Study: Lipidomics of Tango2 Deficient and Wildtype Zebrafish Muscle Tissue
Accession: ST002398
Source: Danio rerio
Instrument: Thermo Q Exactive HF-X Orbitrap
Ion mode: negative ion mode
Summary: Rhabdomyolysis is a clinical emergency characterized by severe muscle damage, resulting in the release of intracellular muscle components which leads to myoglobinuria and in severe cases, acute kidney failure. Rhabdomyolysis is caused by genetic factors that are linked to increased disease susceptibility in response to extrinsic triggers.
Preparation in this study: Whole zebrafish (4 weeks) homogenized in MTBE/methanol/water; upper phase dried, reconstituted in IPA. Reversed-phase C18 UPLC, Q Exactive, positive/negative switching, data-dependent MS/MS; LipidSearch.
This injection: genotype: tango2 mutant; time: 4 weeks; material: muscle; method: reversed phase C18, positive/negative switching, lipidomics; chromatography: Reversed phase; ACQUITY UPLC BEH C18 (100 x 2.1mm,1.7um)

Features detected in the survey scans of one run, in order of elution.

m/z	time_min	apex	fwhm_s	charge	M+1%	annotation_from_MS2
728.526	10.66	1.3e6	15	1	44
327.233	10.66	1.2e6	5	-	-
846.554	10.66	1.2e6	7	-	-
1576.135	10.66	1.1e6	5	-	-
480.310	10.66	1.1e6	7	-	-
1619.116	10.66	1.0e6	7	-	-
729.619	10.66	9.9e5	25	-	-
701.514	10.66	9.1e5	5	-	-
854.595	10.68	9.8e6	7	1	56	C47H85NO10P-
1538.142	10.68	7.1e6	5	1	96
880.611	10.68	2.7e6	8	1	46
838.600	10.68	2.5e6	12	-	-
255.233	10.68	1.3e6	8	-	-
804.579	10.71	2.3e8	8	1	49
744.557	10.71	1.1e8	8	1	45
1564.157	10.71	1.2e7	7	1	102
281.249	10.71	1.8e6	8	-	-
1590.171	10.71	1.8e6	7	1	121
1616.182	10.71	1.0e6	12	-	-
746.507	10.71	8.8e5	8	-	-
794.548	10.73	4.3e6	8	1	65
821.568	10.73	3.8e6	8	1	50
872.566	10.73	2.7e6	9	1	52
218.892	10.73	1.6e6	21	-	-
991.514	10.73	1.1e6	8	-	-
918.559	10.73	9.8e5	7	-	-
582.512	10.75	2.9e6	5	1	42
536.506	10.75	2.7e6	5	1	43
572.483	10.75	1.3e6	5	-	-
715.578	10.77	3.6e6	7	1	43
775.601	10.77	3.2e6	8	1	43	SM 36:1;O2, C41H83N2O6P [M+HCOO]-
762.546	10.77	8.5e5	16	-	-
748.531	10.80	1.3e7	7	1	46
784.552	10.80	8.1e6	7	1	44
810.568	10.80	4.6e6	7	1	51
796.589	10.80	2.4e6	7	-	-
754.546	10.80	2.2e6	60	1	28
856.608	10.82	5.1e6	12	1	56
892.610	10.82	1.9e6	7	1	49	C50H87NO10P-
898.581	10.82	1.2e6	7	1	51
